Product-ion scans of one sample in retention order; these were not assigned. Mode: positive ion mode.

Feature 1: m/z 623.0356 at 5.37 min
(133.0832;0.40)
(197.1301;0.12)
(199.1825;0.10)
(232.9826;0.11)
(243.1317;0.19)
(307.1473;0.10)
(323.1569;0.11)
(354.9405;0.10)
(355.1730;0.10)
(393.9669;0.15)
(407.9721;0.12)
(408.2271;0.10)
(455.9773;0.10)
(466.8975;0.10)
(475.9871;0.10)
(477.9906;0.28)
(478.9898;0.11)
(540.0071;0.63)
(542.0213;0.11)
(586.3580;0.11)
(620.5894;0.10)
(623.0286;1.00)

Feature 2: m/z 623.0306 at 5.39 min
(125.9887;0.11)
(136.0730;0.12)
(143.0761;0.13)
(180.8967;0.10)
(215.1327;0.10)
(229.9277;0.10)
(233.1504;0.10)
(272.9348;0.11)
(286.1668;0.10)
(317.0919;0.10)
(329.9648;0.11)
(393.9716;0.23)
(414.8770;0.11)
(415.9695;0.20)
(423.9445;0.12)
(428.2562;0.10)
(429.2825;0.13)
(455.9855;0.10)
(477.9821;0.17)
(479.0145;0.12)
(540.0025;0.92)
(623.0316;1.00)

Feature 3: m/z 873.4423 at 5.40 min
(203.0824;0.10)
(205.0760;0.06)
(260.1055;0.10)
(345.1950;0.14)
(373.1869;0.24)
(424.7480;0.09)
(428.2287;0.06)
(446.2756;0.07)
(504.2315;0.12)
(611.5250;0.11)
(673.5044;0.07)
(718.0107;0.07)
(766.4039;0.10)
(774.6035;0.09)
(787.0953;0.09)
(798.4196;0.07)
(804.7549;0.07)
(865.7639;0.09)
(867.0999;0.07)
(871.4404;0.60)
(871.6338;0.07)
(871.7654;1.00)

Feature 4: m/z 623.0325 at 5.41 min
(136.0740;0.11)
(181.1031;0.11)
(187.9399;0.12)
(247.1215;0.11)
(267.9404;0.13)
(274.9366;0.11)
(289.9476;0.12)
(314.1827;0.10)
(318.1188;0.14)
(333.9517;0.18)
(395.9595;0.14)
(413.9698;0.27)
(466.9608;0.11)
(475.9925;0.11)
(477.9817;0.34)
(520.8676;0.13)
(525.2739;0.17)
(540.0057;0.68)
(541.0085;0.21)
(558.0173;0.41)
(586.2973;0.11)
(623.0367;1.00)

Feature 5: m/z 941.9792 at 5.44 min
(195.0961;0.69)
(217.1271;0.62)
(235.1685;0.85)
(306.8517;0.68)
(365.1862;0.83)
(412.2173;0.80)
(441.3050;1.00)
(522.8120;0.75)
(524.6303;0.81)
(682.5529;0.71)
(696.9219;0.89)
(713.3665;0.88)
(727.9064;0.64)
(744.5731;0.75)
(768.7535;0.75)
(778.9655;0.58)
(792.8417;0.69)
(809.7142;0.93)
(856.4738;0.60)
(882.9101;0.72)
(902.4160;0.72)
(937.5954;0.62)

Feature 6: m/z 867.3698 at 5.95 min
(133.0776;0.03)
(175.1374;0.04)
(200.1307;0.04)
(305.2832;0.04)
(341.3053;0.04)
(437.1912;0.07)
(438.1909;0.03)
(453.1660;1.00)
(454.1693;0.27)
(455.1624;0.09)
(456.1672;0.07)
(460.2110;0.04)
(479.2617;0.04)
(589.5493;0.04)
(603.5289;0.08)
(604.5302;0.06)
(605.5548;0.14)
(606.5499;0.05)
(646.9502;0.04)
(689.8481;0.04)
(745.0089;0.03)
(806.9897;0.03)

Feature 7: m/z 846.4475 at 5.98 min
(102.0493;0.04)
(119.0815;0.12)
(129.0980;0.04)
(130.0572;0.06)
(135.0739;0.12)
(166.0571;0.04)
(190.1216;0.05)
(229.1193;0.04)
(267.1036;0.04)
(281.1331;0.09)
(296.1904;0.04)
(374.2197;0.04)
(397.1993;0.05)
(415.2137;0.34)
(416.2057;0.07)
(437.1929;1.00)
(605.5463;0.07)
(610.4335;0.04)
(628.7300;0.04)
(649.6855;0.05)
(696.3591;0.04)
(808.0076;0.05)

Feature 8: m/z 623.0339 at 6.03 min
(110.0664;0.16)
(150.0661;0.19)
(170.0585;0.15)
(274.9622;0.15)
(305.0871;0.13)
(310.9480;0.13)
(311.9422;0.15)
(349.1581;0.14)
(413.9705;0.21)
(415.9749;0.24)
(428.8460;0.13)
(437.1936;0.52)
(438.1948;0.17)
(447.2549;0.13)
(476.0096;0.23)
(476.9868;0.14)
(477.9872;0.32)
(502.6080;0.13)
(540.0067;0.64)
(558.0109;0.27)
(573.3395;0.14)
(623.0291;1.00)

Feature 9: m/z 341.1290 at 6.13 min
(105.0292;0.10)
(133.0969;0.08)
(136.9179;0.35)
(146.1159;0.07)
(154.9285;0.24)
(155.1191;0.08)
(172.9444;0.27)
(174.9506;0.07)
(174.9746;0.26)
(190.9487;1.00)
(192.9485;0.14)
(202.8675;0.08)
(208.9605;0.60)
(210.1693;0.09)
(212.9148;0.07)
(225.0384;0.08)
(226.9720;0.08)
(245.1963;0.09)
(259.1556;0.10)
(260.1571;0.08)
(308.1422;0.12)
(323.1251;0.08)

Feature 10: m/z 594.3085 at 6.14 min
(87.0361;0.03)
(110.0682;0.06)
(119.1067;0.05)
(133.0855;0.03)
(142.9334;0.25)
(160.9476;0.11)
(174.9719;0.10)
(175.9757;0.03)
(176.9696;0.05)
(217.1064;0.05)
(232.1415;0.04)
(305.2048;0.04)
(311.1241;1.00)
(312.1248;0.15)
(329.1380;0.08)
(343.2164;0.04)
(349.1697;0.05)
(351.1732;0.05)
(359.1362;0.07)
(461.2542;0.03)
(497.9940;0.05)
(518.2196;0.05)

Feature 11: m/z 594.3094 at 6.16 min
(97.9867;0.04)
(123.0348;0.06)
(142.9348;0.33)
(157.9635;0.05)
(194.1213;0.05)
(194.9402;0.05)
(195.1335;0.04)
(246.9781;0.05)
(267.1681;0.04)
(285.1908;0.04)
(292.8961;0.04)
(300.9828;0.04)
(307.1906;0.04)
(311.1261;1.00)
(312.1319;0.13)
(313.1281;0.14)
(329.1310;0.06)
(337.2035;0.04)
(421.1062;0.04)
(459.2168;0.04)
(516.1317;0.04)
(575.8433;0.04)

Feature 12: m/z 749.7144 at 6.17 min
(136.0699;0.17)
(184.0704;0.81)
(249.1615;0.24)
(277.1534;0.10)
(361.2810;0.13)
(389.3010;0.09)
(392.2903;0.10)
(402.8800;0.09)
(415.2173;0.17)
(437.1889;0.19)
(467.1799;0.09)
(483.2038;0.09)
(577.5104;0.09)
(605.5470;1.00)
(606.5602;0.49)
(607.5618;0.10)
(696.2992;0.09)
(708.0299;0.09)
(745.4476;0.10)
(746.6008;0.27)
(747.6136;0.15)
(749.7179;0.27)

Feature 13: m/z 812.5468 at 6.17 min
(124.0780;0.05)
(133.0876;0.08)
(177.1466;0.05)
(184.0697;1.00)
(185.0779;0.07)
(204.0770;0.07)
(207.9967;0.23)
(215.1434;0.05)
(245.1350;0.06)
(264.2621;0.09)
(274.0854;0.05)
(341.3052;0.06)
(374.2656;0.08)
(421.2671;0.07)
(437.1880;0.05)
(605.5359;0.06)
(627.5211;0.21)
(628.5437;0.08)
(629.5475;0.19)
(630.5518;0.09)
(631.5577;0.06)
(665.5768;0.06)

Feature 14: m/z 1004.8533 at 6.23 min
(283.1284;0.72)
(343.1938;0.41)
(360.2122;0.17)
(394.1747;0.19)
(414.1704;1.00)
(415.1734;0.39)
(513.2406;0.25)
(738.9102;0.18)
(774.9281;0.21)
(866.4756;0.13)
(867.0450;0.13)
(867.1465;0.17)
(910.4750;0.20)
(910.8351;0.13)
(911.1575;0.20)
(964.8284;0.28)
(965.1757;0.22)
(965.4928;0.13)
(966.1681;0.12)
(974.7525;0.13)
(998.5005;0.17)
(1004.8545;0.13)

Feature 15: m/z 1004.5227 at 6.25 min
(136.0732;0.34)
(267.1138;0.11)
(283.1278;0.98)
(284.1326;0.20)
(295.1090;0.30)
(343.1964;0.36)
(414.1686;1.00)
(415.1710;0.11)
(513.2376;0.44)
(514.2452;0.14)
(701.2962;0.17)
(866.4636;0.19)
(866.8074;0.14)
(867.1288;0.11)
(910.1490;0.14)
(910.4883;0.27)
(911.1508;0.13)
(964.4948;0.18)
(964.8397;0.11)
(965.1658;0.15)
(965.5067;0.10)
(1004.5162;0.23)

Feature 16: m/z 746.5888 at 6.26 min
(83.1034;0.06)
(97.0642;0.07)
(110.0661;0.10)
(184.0692;1.00)
(185.0791;0.07)
(186.1270;0.05)
(200.1396;0.06)
(215.1341;0.13)
(244.1091;0.07)
(265.2562;0.06)
(331.0622;0.05)
(339.2942;0.06)
(370.2090;0.07)
(379.2085;0.06)
(437.1880;0.09)
(491.2613;0.05)
(603.5328;0.21)
(604.5392;0.12)
(605.5497;0.50)
(606.5532;0.24)
(607.5469;0.08)
(700.6630;0.06)

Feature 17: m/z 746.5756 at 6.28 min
(86.0902;0.04)
(120.0772;0.06)
(175.1288;0.04)
(184.0710;1.00)
(185.0723;0.07)
(207.0592;0.07)
(233.1603;0.05)
(235.1554;0.05)
(249.1679;0.04)
(324.9933;0.05)
(337.1109;0.07)
(437.1848;0.05)
(529.1509;0.05)
(557.3273;0.05)
(566.7920;0.06)
(603.5465;0.08)
(604.5355;0.06)
(605.5540;0.50)
(606.5527;0.26)
(613.3412;0.05)
(627.3549;0.05)
(710.6490;0.05)

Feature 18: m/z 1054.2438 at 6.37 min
(134.9953;0.04)
(137.0512;0.04)
(358.1739;1.00)
(359.1707;0.10)
(392.3848;0.04)
(471.2664;0.08)
(472.2576;0.04)
(524.2655;0.04)
(555.3088;0.05)
(611.6476;0.03)
(747.1425;0.06)
(781.4713;0.04)
(784.8763;0.04)
(793.4526;0.05)
(826.5204;0.04)
(955.0414;0.04)
(970.7349;0.04)
(996.7878;0.04)
(1017.5709;0.04)
(1020.5550;0.04)
(1035.5419;0.04)
(1049.8528;0.04)

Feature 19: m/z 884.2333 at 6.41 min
(247.0851;0.07)
(283.0226;0.05)
(309.1931;0.07)
(341.1497;0.11)
(344.1966;0.05)
(358.1728;1.00)
(359.1781;0.12)
(360.1783;0.11)
(408.2156;0.06)
(461.2897;0.07)
(463.5673;0.07)
(471.2445;0.13)
(603.2663;0.05)
(603.5464;0.25)
(605.5508;0.14)
(606.5593;0.10)
(627.5333;0.38)
(628.5448;0.16)
(722.3440;0.06)
(828.5326;0.08)
(842.9102;0.06)
(849.5170;0.06)

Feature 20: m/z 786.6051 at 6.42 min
(109.0994;0.04)
(123.1112;0.03)
(137.1293;0.02)
(173.0159;0.02)
(184.0704;0.56)
(185.0725;0.09)
(265.2585;0.03)
(267.2675;0.03)
(339.2846;0.06)
(340.2911;0.02)
(341.3055;0.05)
(350.2627;0.04)
(352.2757;0.07)
(354.2991;0.03)
(421.2685;0.03)
(527.2406;0.03)
(601.5156;0.03)
(603.5328;0.46)
(604.5335;0.16)
(605.5486;1.00)
(606.5568;0.10)

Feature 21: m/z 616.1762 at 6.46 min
(117.0868;0.03)
(185.1626;0.04)
(187.1007;0.04)
(193.0870;0.04)
(206.9476;0.04)
(223.1621;0.04)
(351.2092;0.03)
(361.1989;0.04)
(389.1804;0.03)
(414.8271;0.03)
(437.1978;0.07)
(476.2302;0.03)
(477.2070;0.03)
(484.3709;0.04)
(498.1472;0.10)
(499.1534;0.05)
(555.1746;0.04)
(557.1569;0.32)
(558.1680;0.13)
(585.3488;0.04)
(614.1708;0.07)
(616.1763;1.00)

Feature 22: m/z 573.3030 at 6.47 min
(85.0961;0.11)
(99.1134;0.08)
(107.0789;0.08)
(135.0750;0.09)
(155.0099;0.16)
(173.0160;0.08)
(184.0680;0.09)
(201.1816;0.09)
(239.2404;0.09)
(240.1329;0.08)
(255.1516;0.09)
(266.2558;0.10)
(271.1625;0.08)
(289.1572;0.08)
(313.2710;1.00)
(314.2746;0.15)
(315.2794;0.09)
(335.0673;0.15)
(342.1020;0.08)
(347.1890;0.11)
(397.6857;0.09)
(497.1743;0.12)

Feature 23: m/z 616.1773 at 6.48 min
(105.0637;0.02)
(110.0635;0.02)
(157.0953;0.02)
(179.0620;0.03)
(196.0689;0.02)
(212.1013;0.02)
(234.1081;0.02)
(286.9885;0.02)
(295.2265;0.02)
(343.0088;0.02)
(374.2320;0.02)
(384.1119;0.02)
(437.2080;0.03)
(444.2391;0.02)
(519.2694;0.02)
(555.1611;0.06)
(557.1628;0.43)
(558.1691;0.19)
(559.1714;0.08)
(614.1769;0.04)
(614.2461;0.02)
(616.1776;1.00)

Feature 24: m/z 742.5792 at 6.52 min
(87.0496;0.06)
(89.0551;0.07)
(131.0724;0.07)
(133.0820;0.10)
(143.1168;0.06)
(184.0699;1.00)
(185.0550;0.10)
(225.1168;0.06)
(252.1568;0.06)
(261.0361;0.06)
(298.1525;0.05)
(311.0626;0.06)
(378.2506;0.06)
(404.2538;0.06)
(512.7768;0.06)
(555.3412;0.07)
(564.3839;0.06)
(603.5333;0.17)
(604.5278;0.09)
(605.5550;0.24)
(621.1260;0.06)
(694.8646;0.06)

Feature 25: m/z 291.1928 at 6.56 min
(99.0759;0.07)
(111.0355;0.06)
(119.0764;0.07)
(157.0960;0.13)
(174.1001;0.11)
(174.1375;0.09)
(175.0678;0.07)
(186.1019;0.07)
(187.1071;0.07)
(190.9557;0.16)
(191.1067;0.12)
(200.9941;0.08)
(203.1040;0.12)
(204.1257;0.10)
(218.1264;0.09)
(219.1452;0.14)
(233.1529;0.83)
(234.1573;0.18)
(249.1811;1.00)
(250.1888;0.11)
(277.0336;0.06)
(288.8144;0.08)

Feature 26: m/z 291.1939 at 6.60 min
(121.0585;0.03)
(131.0840;0.03)
(160.0855;0.02)
(175.0723;0.03)
(176.9785;0.02)
(191.1034;0.05)
(203.1035;0.16)
(204.1088;0.02)
(205.1215;0.03)
(217.1210;0.09)
(217.1552;0.09)
(218.1239;0.04)
(219.1345;0.14)
(233.1508;0.68)
(234.1584;0.05)
(249.1813;1.00)
(250.1858;0.14)

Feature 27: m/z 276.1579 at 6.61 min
(112.0670;0.07)
(121.9930;0.07)
(135.0937;0.09)
(145.0787;0.09)
(173.1323;0.06)
(181.0477;0.05)
(186.0883;0.11)
(187.0998;0.08)
(202.1171;0.09)
(202.1378;0.07)
(208.0307;0.06)
(218.9818;0.06)
(220.0914;0.11)
(221.1172;0.05)
(224.9115;0.05)
(247.0014;0.06)
(251.0750;0.07)
(260.1311;0.07)
(261.1319;0.20)
(262.1385;0.10)
(276.1569;1.00)

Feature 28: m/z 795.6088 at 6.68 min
(86.0898;0.06)
(97.0971;0.05)
(104.1022;0.17)
(121.0951;0.05)
(136.0697;0.07)
(184.0698;1.00)
(185.0722;0.06)
(265.2517;0.05)
(339.2896;0.05)
(341.3092;0.06)
(353.2852;0.10)
(459.2486;0.11)
(460.2480;0.06)
(496.3429;0.07)
(518.3272;0.08)
(605.5484;0.10)
(606.5527;0.59)
(607.5566;0.21)
(608.5667;0.11)
(653.5498;0.06)
(748.7087;0.05)
(780.4737;0.05)

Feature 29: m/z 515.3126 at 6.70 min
(104.1018;0.25)
(313.2733;0.08)
(344.6537;0.02)
(359.6715;0.02)
(459.2470;1.00)
(460.2577;0.05)
(478.3266;0.09)
(479.3363;0.03)
(485.7708;0.05)
(486.2790;0.03)
(486.7759;0.04)
(515.3151;0.15)

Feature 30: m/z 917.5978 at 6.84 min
(104.1040;0.10)
(123.0351;0.09)
(155.0046;0.09)
(184.0682;0.11)
(216.0612;0.11)
(284.2874;0.10)
(339.2875;0.53)
(420.2771;0.09)
(438.2940;0.70)
(462.2976;0.34)
(463.2946;0.09)
(480.3121;1.00)
(481.3128;0.25)
(482.2557;0.32)
(482.3101;0.10)
(482.3584;0.67)
(483.3542;0.30)
(484.3678;0.12)
(504.3399;0.11)
(522.3511;0.11)
(655.5630;0.19)
(656.5687;0.12)

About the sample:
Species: Homo sapiens
Acquired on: maXis
Sample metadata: method: Bruker maXis Impact II, C18 reversed-phase LC-MS/MS; extract: ethyl acetate and methanol; material: sputum; clinical group: cystic fibrosis
Data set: Longitudinal CF Sputum Samples
Tags: Cystic Fibrosis
